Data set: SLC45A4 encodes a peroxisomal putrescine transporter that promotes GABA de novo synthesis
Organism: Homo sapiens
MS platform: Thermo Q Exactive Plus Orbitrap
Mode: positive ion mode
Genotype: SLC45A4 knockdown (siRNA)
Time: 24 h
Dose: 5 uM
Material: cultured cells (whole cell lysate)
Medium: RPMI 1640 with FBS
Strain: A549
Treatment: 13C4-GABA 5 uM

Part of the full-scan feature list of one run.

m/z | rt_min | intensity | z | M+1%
226.930 | 6.52 | 1.2e5 | - | -
526.882 | 6.52 | 1.1e5 | - | -
340.881 | 6.52 | 1.1e5 | - | -
208.025 | 6.52 | 1.1e5 | - | -
122.964 | 6.52 | 1.0e5 | - | -
129.052 | 6.52 | 9.3e4 | - | -
331.208 | 6.52 | 8.5e4 | - | -
266.974 | 6.52 | 7.3e4 | - | -
332.894 | 6.52 | 6.5e4 | - | -
548.863 | 6.52 | 6.0e4 | - | -
408.937 | 6.52 | 5.6e4 | - | -
315.177 | 6.52 | 4.8e4 | - | -
348.925 | 6.52 | 4.7e4 | - | -
215.977 | 6.52 | 3.3e4 | - | -
233.078 | 6.53 | 2.7e5 | - | -
154.645 | 6.53 | 2.3e5 | - | -
380.899 | 6.53 | 2.3e5 | - | -
157.083 | 6.53 | 2.3e5 | - | -
91.441 | 6.53 | 1.5e5 | - | -
450.948 | 6.53 | 1.5e5 | - | -
282.949 | 6.53 | 1.4e5 | - | -
524.903 | 6.53 | 1.4e5 | - | -
358.918 | 6.53 | 1.2e5 | - | -
274.936 | 6.53 | 1.2e5 | - | -
422.884 | 6.53 | 1.2e5 | - | -
239.088 | 6.53 | 1.2e5 | - | -
323.002 | 6.53 | 1.1e5 | - | -
212.935 | 6.53 | 1.1e5 | - | -
252.928 | 6.53 | 9.6e4 | - | -
484.884 | 6.53 | 9.3e4 | - | -
239.665 | 6.53 | 9.1e4 | - | -
630.866 | 6.53 | 9.0e4 | - | -
570.845 | 6.53 | 4.0e4 | - | -
378.920 | 6.53 | 2.7e5 | - | -
532.951 | 6.53 | 1.8e5 | - | -
462.902 | 6.53 | 1.6e5 | - | -
159.659 | 6.53 | 1.2e5 | - | -
546.884 | 6.53 | 1.1e5 | - | -
363.954 | 6.53 | 1.0e5 | - | -
628.885 | 6.53 | 9.7e4 | - | -
356.913 | 6.53 | 9.4e4 | - | -
478.323 | 6.53 | 8.7e4 | - | -
486.863 | 6.53 | 8.3e4 | - | -
211.959 | 6.53 | 7.7e4 | - | -
348.977 | 6.53 | 7.6e4 | - | -
115.117 | 6.54 | 2.1e5 | - | -
400.902 | 6.54 | 1.8e5 | - | -
390.935 | 6.54 | 1.7e5 | - | -
522.923 | 6.54 | 1.6e5 | - | -
104.958 | 6.54 | 1.6e5 | - | -
270.956 | 6.54 | 1.4e5 | - | -
544.905 | 6.54 | 1.3e5 | - | -
187.119 | 6.54 | 1.2e5 | - | -
393.297 | 6.54 | 1.1e5 | - | -
504.887 | 6.54 | 1.0e5 | - | -
368.950 | 6.54 | 7.0e4 | - | -
246.036 | 6.54 | 2.2e5 | - | -
626.908 | 6.54 | 1.9e5 | - | -
408.308 | 6.54 | 1.8e5 | - | -
328.039 | 6.54 | 1.6e5 | - | -
466.979 | 6.54 | 1.6e5 | - | -
739.905 | 6.54 | 1.5e5 | - | -
602.947 | 6.54 | 1.4e5 | - | -
438.916 | 6.54 | 1.4e5 | - | -
762.981 | 6.54 | 1.3e5 | - | -
250.177 | 6.54 | 1.3e5 | - | -
482.905 | 6.54 | 1.2e5 | - | -
216.116 | 6.54 | 1.2e5 | - | -
366.139 | 6.54 | 1.0e5 | - | -
364.952 | 6.54 | 1.0e5 | - | -
302.144 | 6.54 | 9.9e4 | - | -
598.974 | 6.54 | 9.6e4 | - | -
648.891 | 6.54 | 9.4e4 | - | -
680.978 | 6.54 | 8.3e4 | - | -
495.010 | 6.54 | 7.4e4 | - | -
533.908 | 6.55 | 2.3e5 | - | -
412.011 | 6.55 | 1.9e5 | - | -
728.914 | 6.55 | 1.8e5 | - | -
604.920 | 6.55 | 1.7e5 | - | -
586.889 | 6.55 | 1.6e5 | - | -
438.942 | 6.55 | 1.4e5 | - | -
872.916 | 6.55 | 9.4e4 | - | -
465.206 | 6.55 | 9.3e4 | - | -
629.942 | 6.55 | 8.9e4 | - | -
225.109 | 6.55 | 7.0e4 | - | -
696.956 | 6.55 | 2.1e5 | - | -
564.909 | 6.55 | 1.7e5 | - | -
107.967 | 6.55 | 1.5e5 | - | -
627.890 | 6.55 | 1.3e5 | - | -
261.131 | 6.55 | 1.2e5 | - | -
708.910 | 6.55 | 1.1e5 | - | -
481.915 | 6.55 | 1.0e5 | - | -
175.152 | 6.55 | 9.7e4 | - | -
105.026 | 6.56 | 2.5e5 | - | -
486.289 | 6.56 | 2.3e5 | - | -
574.909 | 6.56 | 2.1e5 | - | -
656.912 | 6.56 | 2.0e5 | - | -
604.431 | 6.56 | 1.8e5 | - | -
304.007 | 6.56 | 1.7e5 | - | -
810.915 | 6.56 | 1.6e5 | - | -
750.894 | 6.56 | 1.6e5 | - | -
668.891 | 6.56 | 1.4e5 | - | -
554.942 | 6.56 | 8.1e4 | - | -
646.910 | 6.56 | 2.4e5 | - | -
820.916 | 6.56 | 2.4e5 | - | -
832.897 | 6.56 | 2.2e5 | - | -
286.970 | 6.56 | 2.0e5 | - | -
789.946 | 6.56 | 1.9e5 | - | -
510.936 | 6.56 | 1.8e5 | - | -
186.915 | 6.56 | 1.7e5 | - | -
615.910 | 6.56 | 1.7e5 | 2 | 56
791.896 | 6.56 | 1.7e5 | - | -
444.960 | 6.56 | 1.4e5 | - | -
500.304 | 6.56 | 1.4e5 | - | -
563.430 | 6.56 | 1.4e5 | - | -
251.952 | 6.56 | 1.2e5 | - | -
608.934 | 6.56 | 9.2e4 | - | -
660.962 | 6.57 | 2.4e5 | - | -
686.924 | 6.57 | 1.7e5 | - | -
780.417 | 6.57 | 1.5e5 | - | -
413.007 | 6.57 | 1.5e5 | - | -
821.418 | 6.57 | 1.0e5 | - | -
130.958 | 6.58 | 2.1e5 | - | -
268.860 | 6.58 | 1.5e5 | - | -
666.944 | 6.58 | 1.5e5 | - | -
612.983 | 6.58 | 1.5e5 | - | -
556.992 | 6.58 | 1.4e5 | - | -
645.935 | 6.58 | 1.4e5 | - | -
173.983 | 6.58 | 1.4e5 | - | -
742.965 | 6.58 | 1.0e5 | - | -
179.064 | 6.58 | 8.9e4 | - | -
680.989 | 6.58 | 2.7e5 | - | -
592.937 | 6.58 | 2.0e5 | - | -
658.963 | 6.58 | 1.9e5 | - | -
687.983 | 6.58 | 1.8e5 | - | -
458.969 | 6.58 | 1.7e5 | - | -
952.938 | 6.58 | 1.7e5 | - | -
490.959 | 6.59 | 1.9e5 | - | -
617.962 | 6.59 | 1.5e5 | - | -
740.966 | 6.59 | 2.4e5 | - | -
978.503 | 6.59 | 2.0e5 | - | -
847.989 | 6.59 | 1.9e5 | - | -
707.946 | 6.59 | 1.9e5 | - | -
590.002 | 6.59 | 1.5e5 | - | -
494.014 | 6.59 | 1.5e5 | - | -
725.487 | 6.59 | 1.2e5 | - | -
159.113 | 6.59 | 9.8e4 | - | -
568.974 | 6.60 | 2.2e5 | - | -
556.510 | 6.60 | 1.9e5 | - | -
256.987 | 6.60 | 1.9e5 | - | -
984.922 | 6.60 | 1.7e5 | - | -
877.011 | 6.60 | 1.4e5 | - | -
610.494 | 6.60 | 1.3e5 | - | -
758.005 | 6.60 | 1.2e5 | - | -
631.003 | 6.60 | 2.6e5 | - | -
561.482 | 6.60 | 2.5e5 | - | -
227.125 | 6.60 | 2.3e5 | - | -
803.018 | 6.60 | 1.7e5 | - | -
745.611 | 6.60 | 1.6e5 | - | -
633.954 | 6.60 | 1.6e5 | - | -
900.971 | 6.60 | 1.6e5 | - | -
752.945 | 6.60 | 1.5e5 | - | -
584.979 | 6.60 | 1.5e5 | - | -
970.992 | 6.60 | 1.4e5 | - | -
283.014 | 6.60 | 1.1e5 | - | -
625.984 | 6.60 | 1.0e5 | - | -
765.987 | 6.61 | 2.6e5 | 2 | 82
713.005 | 6.61 | 2.4e5 | - | -
850.439 | 6.61 | 1.9e5 | - | -
271.980 | 6.61 | 1.9e5 | - | -
879.962 | 6.61 | 1.8e5 | - | -
934.965 | 6.61 | 1.7e5 | - | -
626.444 | 6.61 | 1.3e5 | - | -
941.972 | 6.61 | 1.3e5 | - | -
308.990 | 6.61 | 1.0e5 | - | -
754.006 | 6.61 | 2.6e5 | - | -
240.967 | 6.61 | 2.6e5 | - | -
666.000 | 6.61 | 2.4e5 | - | -
795.008 | 6.61 | 2.2e5 | - | -
271.972 | 6.61 | 2.0e5 | - | -
599.992 | 6.61 | 1.8e5 | - | -
244.954 | 6.61 | 1.7e5 | - | -
132.003 | 6.61 | 1.6e5 | - | -
575.975 | 6.61 | 1.6e5 | - | -
966.521 | 6.61 | 1.5e5 | - | -
509.992 | 6.61 | 1.5e5 | - | -
444.960 | 6.61 | 9.6e4 | - | -
843.518 | 6.62 | 2.7e5 | - | -
602.484 | 6.62 | 2.3e5 | - | -
925.521 | 6.62 | 2.3e5 | - | -
502.971 | 6.62 | 2.2e5 | - | -
852.962 | 6.62 | 2.0e5 | - | -
502.939 | 6.62 | 1.4e5 | - | -
982.973 | 6.62 | 1.3e5 | - | -
937.501 | 6.62 | 2.7e5 | - | -
727.435 | 6.62 | 2.5e5 | - | -
891.440 | 6.62 | 2.5e5 | - | -
643.486 | 6.62 | 1.8e5 | - | -
838.960 | 6.62 | 1.7e5 | - | -
860.961 | 6.62 | 1.6e5 | - | -
